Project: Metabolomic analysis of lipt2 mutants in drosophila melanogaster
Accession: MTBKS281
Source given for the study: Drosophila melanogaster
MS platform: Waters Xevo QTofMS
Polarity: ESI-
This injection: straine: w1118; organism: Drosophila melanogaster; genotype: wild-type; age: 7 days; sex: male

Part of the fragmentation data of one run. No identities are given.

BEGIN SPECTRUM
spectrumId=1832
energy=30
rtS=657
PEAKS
    59.016 100
    70.945 13
    72.049 13
    77.039 16
    82.025 13
    92.932 26
    94.926 16
    100.936 16
    108.901 32
    110.897 19
    116.973 16
    121.032 32
    127.005 17
    141.018 45
END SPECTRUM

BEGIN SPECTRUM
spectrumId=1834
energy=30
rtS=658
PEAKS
    59.014 100
    89.025 15
    92.933 25
    94.925 27
    100.936 19
    108.901 22
    110.897 25
    112.991 19
    116.971 15
    121.031 25
    141.014 52
    157.002 15
    158.921 22
    160.846 15
END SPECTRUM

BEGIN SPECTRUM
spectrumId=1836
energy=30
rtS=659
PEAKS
    59.014 100
    77.037 16
    94.922 22
    100.931 19
    102.958 22
    108.904 26
    110.899 15
    116.933 28
    116.977 15
    127.000 26
    141.017 31
    156.983 56
    158.927 44
    160.844 26
END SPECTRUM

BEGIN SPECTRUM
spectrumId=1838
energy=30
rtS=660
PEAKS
    59.016 73
    72.944 19
    92.927 32
    108.903 23
    116.938 14
    116.975 23
    118.932 16
    121.034 23
    141.019 55
    156.991 19
    158.924 100
    160.852 19
    238.895 16
    314.803 16
END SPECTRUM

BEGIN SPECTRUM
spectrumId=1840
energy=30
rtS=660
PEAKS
    59.016 76
    78.962 26
    92.925 26
    94.923 18
    100.940 13
    108.899 24
    110.900 16
    127.002 16
    129.092 16
    141.016 26
    156.990 32
    158.927 100
    162.840 29
    238.898 42
END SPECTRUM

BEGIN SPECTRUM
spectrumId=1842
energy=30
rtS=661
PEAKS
    59.015 68
    71.050 12
    78.962 20
    92.933 18
    100.927 13
    108.904 12
    111.078 16
    127.005 12
    141.017 22
    156.991 12
    158.924 100
    160.840 16
    220.871 10
    238.895 30
END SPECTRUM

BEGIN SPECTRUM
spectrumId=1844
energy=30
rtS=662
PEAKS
    59.014 45
    72.053 10
    78.959 10
    92.929 13
    100.933 14
    102.959 18
    108.901 20
    110.901 10
    111.084 20
    116.973 10
    141.018 35
    158.927 100
    160.847 16
    238.891 29
END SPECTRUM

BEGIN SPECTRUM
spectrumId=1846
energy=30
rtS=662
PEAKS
    59.013 98
    78.959 34
    92.934 34
    100.934 45
    102.964 21
    110.901 28
    111.080 59
    126.998 28
    141.013 28
    156.989 31
    158.925 100
    160.846 24
    238.891 45
    314.814 24
END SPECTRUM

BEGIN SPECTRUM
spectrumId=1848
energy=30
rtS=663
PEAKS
    59.017 100
    78.961 13
    92.926 15
    100.936 13
    108.902 16
    110.898 15
    111.080 29
    116.970 18
    141.020 20
    155.071 16
    156.994 24
    158.923 84
    160.847 16
    238.892 16
END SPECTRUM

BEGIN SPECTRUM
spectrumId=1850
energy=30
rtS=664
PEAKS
    59.017 100
    71.049 25
    92.928 37
    94.925 39
    110.899 34
    111.081 96
    115.081 24
    129.095 44
    141.018 53
    156.988 29
    158.927 39
    160.850 39
    162.846 39
    656.377 29
END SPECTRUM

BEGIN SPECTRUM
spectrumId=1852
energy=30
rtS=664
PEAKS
    59.015 100
    86.060 15
    92.928 56
    94.922 26
    104.955 26
    108.905 21
    110.897 20
    111.082 44
    127.008 38
    141.016 56
    142.970 23
    155.072 22
    156.988 22
    158.919 41
END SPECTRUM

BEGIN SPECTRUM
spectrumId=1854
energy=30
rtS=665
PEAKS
    59.015 100
    86.060 19
    92.933 23
    100.937 35
    108.903 31
    111.080 88
    112.079 35
    112.985 19
    129.095 50
    141.011 23
    155.072 35
    158.125 23
    158.930 27
    160.842 25
END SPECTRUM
